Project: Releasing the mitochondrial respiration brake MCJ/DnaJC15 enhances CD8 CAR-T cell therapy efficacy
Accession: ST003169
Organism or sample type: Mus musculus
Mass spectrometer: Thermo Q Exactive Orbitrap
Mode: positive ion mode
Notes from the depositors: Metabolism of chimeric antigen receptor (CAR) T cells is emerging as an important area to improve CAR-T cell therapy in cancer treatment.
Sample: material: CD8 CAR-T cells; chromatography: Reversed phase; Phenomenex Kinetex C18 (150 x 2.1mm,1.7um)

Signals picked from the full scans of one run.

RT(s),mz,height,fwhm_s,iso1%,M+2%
153,394.353,1.0e5,2,-,-
153,512.324,7.6e4,2,61,-
153,136.087,5.5e4,3,-,-
153,99.056,7.5e5,4,-,-
153,113.071,7.3e5,1,6,-
153,366.321,7.0e5,3,19,-
153,602.430,6.2e5,5,27,-
153,624.443,5.4e5,6,62,-
153,83.060,5.3e5,1,-,-
153,371.277,2.6e5,3,19,-
153,322.295,2.5e5,3,19,-
153,499.372,2.2e5,2,60,-
153,476.843,2.1e5,2,65,-
153,123.079,1.3e5,3,-,-
153,490.311,8.7e4,2,-,-
153,658.474,8.0e4,3,-,-
153,534.338,6.0e4,2,76,-
153,625.947,6.0e4,5,-,-
153,436.327,5.1e4,2,-,-
153,487.834,1.2e6,3,46,-
153,85.076,7.9e5,2,-,-
153,87.092,3.6e5,2,-,-
153,128.118,3.4e5,2,-,-
153,454.830,2.8e5,2,40,-
153,305.269,2.3e5,3,18,-
153,327.251,2.2e5,2,19,-
153,111.092,1.9e5,2,-,-
153,581.419,1.8e5,5,-,-
153,113.108,1.5e5,3,-,-
153,153.113,1.3e5,2,-,-
153,952.679,1.2e5,2,42,-
153,350.326,1.2e5,3,-,-
153,463.131,9.7e4,2,-,-
153,101.035,8.7e4,3,-,-
153,336.311,7.8e4,3,-,-
153,627.422,7.3e4,5,53,-
153,108.068,5.9e4,17,-,-
153,830.553,5.7e4,7,-,-
154,477.358,1.7e5,3,51,-
154,583.396,8.6e4,6,59,-
154,468.800,5.3e4,2,-,-
154,602.931,4.0e5,6,42,-
154,126.103,2.5e5,3,-,-
154,163.098,1.8e5,3,-,-
154,604.907,1.6e5,3,58,-
154,101.071,1.4e5,3,-,-
154,482.369,1.1e5,3,-,-
154,570.422,1.1e5,3,33,47
154,626.920,9.6e4,6,-,-
154,179.093,9.2e4,2,-,-
154,161.082,7.4e4,2,-,-
154,480.157,6.9e4,2,-,-
154,869.582,6.8e4,2,57,-
154,165.114,6.2e4,2,-,-
154,151.098,5.7e4,2,-,-
154,487.362,5.5e4,2,-,-
154,746.511,5.2e4,14,-,-
154,166.097,5.1e4,2,-,-
154,650.404,5.1e4,27,-,-
154,558.403,9.0e5,5,56,-
154,580.416,7.6e5,6,62,-
154,864.626,7.2e5,2,48,14
154,908.652,2.2e5,3,58,-
154,537.393,1.9e5,5,-,-
154,560.881,1.7e5,5,66,-
154,582.894,1.5e5,4,33,-
154,426.358,1.3e5,5,-,-
154,468.298,1.2e5,3,-,-
154,526.395,1.2e5,3,33,-
154,614.448,1.2e5,2,-,-
154,539.369,1.0e5,5,-,-
154,438.343,8.8e4,2,-,-
154,339.337,7.0e4,7,-,-
154,581.921,7.0e4,4,-,-
154,763.547,5.8e4,25,-,-
154,283.224,5.8e4,2,-,-
154,502.293,5.2e4,16,-,-
155,536.390,9.9e5,6,55,-
155,270.279,9.9e5,2,17,-
155,432.816,2.7e5,2,-,-
155,628.195,1.7e5,4,48,33
155,825.555,1.5e5,3,-,-
155,446.285,1.3e5,3,59,-
155,99.014,7.3e4,4,-,-
155,549.398,6.7e4,2,-,-
155,455.833,5.9e4,2,-,-
155,410.803,1.4e5,2,-,-
155,91.178,6.5e4,2,-,-
155,138.995,5.0e4,6,-,-
155,421.794,8.2e5,2,44,-
155,419.316,2.9e5,2,43,-
155,90.008,9.3e4,2,-,-
155,424.272,9.3e4,3,-,-
155,708.512,7.2e4,18,-,-
155,228.232,5.1e4,6,-,-
156,781.529,2.5e5,2,43,-
156,433.318,1.1e5,3,-,-
156,86.286,8.7e4,2,-,-
156,537.895,7.1e4,4,-,-
156,378.321,7.1e4,3,-,-
156,111.522,6.6e4,4,-,-
156,195.993,6.1e4,7,-,-
156,514.377,1.0e6,7,51,-
156,516.855,2.3e5,5,55,-
156,538.868,2.0e5,6,27,-
156,183.988,5.9e4,5,-,-
156,494.841,2.5e5,6,52,-
156,90.008,6.9e4,2,-,-
156,674.463,6.7e4,2,-,-
156,737.503,3.0e5,3,43,12
157,492.364,1.2e6,6,53,-
157,472.828,2.7e5,8,46,-
157,81.395,1.2e5,3,-,-
157,470.351,1.1e6,7,53,-
157,693.476,3.7e5,3,40,-
157,286.310,1.9e5,7,17,-
157,76.503,1.8e5,2,-,-
157,449.341,1.2e5,4,-,-
157,76.614,6.2e4,2,-,-
157,716.552,5.6e4,2,-,-
157,179.093,4.8e4,2,-,-
157,428.373,6.3e5,8,23,4
157,451.317,1.2e5,5,-,-
157,878.641,9.7e4,6,-,-
157,113.108,1.9e5,2,-,-
157,155.129,8.5e4,2,-,-
157,426.324,6.5e4,6,-,-
158,71.611,2.1e5,3,-,-
158,71.722,7.1e4,2,-,-
158,672.526,6.7e4,3,-,-
158,99.055,5.1e5,3,-,-
158,124.087,4.7e5,2,-,-
158,83.060,4.6e5,2,-,-
158,649.450,3.5e5,3,33,-
158,428.802,1.2e5,6,-,-
158,101.071,1.1e5,2,-,-
158,647.503,6.2e4,3,-,-
158,621.398,5.7e4,2,-,-
158,839.563,5.3e4,30,-,-
158,879.645,4.9e4,8,-,-
158,448.337,7.4e5,8,51,-
158,605.424,4.8e5,2,32,7
158,66.719,2.6e5,3,-,-
158,790.589,2.5e5,7,51,-
158,450.815,2.4e5,8,19,-
158,834.616,1.9e5,7,54,16
158,387.311,1.2e5,2,-,-
158,628.500,9.4e4,2,29,-
158,66.831,8.1e4,2,-,-
158,432.368,5.2e4,2,-,-
159,584.474,8.9e4,3,46,-
159,429.304,6.4e4,4,-,-
159,491.374,6.1e4,3,-,-
159,413.230,5.5e4,4,-,-
159,561.397,5.6e5,3,29,-
159,539.415,5.3e4,3,-,-
159,617.759,5.3e4,2,-,-
159,372.347,1.3e5,6,-,-
159,495.389,5.3e4,3,-,-
160,517.371,5.7e5,2,30,5
160,402.321,5.2e5,2,23,-
160,407.277,3.6e5,2,22,-
160,540.447,1.3e5,3,35,-
160,704.544,5.1e4,6,-,-
160,795.540,4.9e4,6,-,-
160,746.563,3.6e5,6,49,-
160,430.353,2.7e5,2,26,-
160,312.326,8.5e4,6,-,-
160,151.097,7.3e4,6,-,-
160,603.083,6.7e4,3,88,-
160,473.345,8.3e5,3,29,4
160,102.128,7.1e5,32,-,-
160,83.060,4.7e5,1,-,-
160,496.421,2.2e5,3,36,-
160,479.325,8.5e4,5,-,-
160,451.363,7.1e4,3,-,-
160,618.093,5.2e4,2,-,-
161,429.319,1.0e6,3,24,4
161,452.395,2.8e5,3,31,-
161,588.742,7.5e4,3,-,-
161,702.537,5.2e5,6,38,-
161,407.337,1.7e5,3,-,-
161,239.664,8.8e4,4,-,-
161,753.525,5.6e4,28,-,-
161,408.368,2.6e5,3,23,-
161,67.042,8.5e4,65,-,-
161,385.293,7.0e5,3,21,-
161,363.311,4.9e5,3,20,-
161,478.322,2.2e5,5,-,-
161,174.128,1.6e5,101,-,-
161,559.057,1.3e5,2,78,-
161,588.408,1.1e5,2,-,-
161,573.732,1.1e5,3,78,-
161,560.709,8.5e4,1,-,-
161,280.264,6.2e4,3,-,-
161,707.492,6.2e4,5,-,-
161,575.384,5.7e4,2,-,-
162,658.511,7.0e5,6,34,7
162,336.311,5.7e5,3,24,-
162,619.440,9.7e4,6,36,-
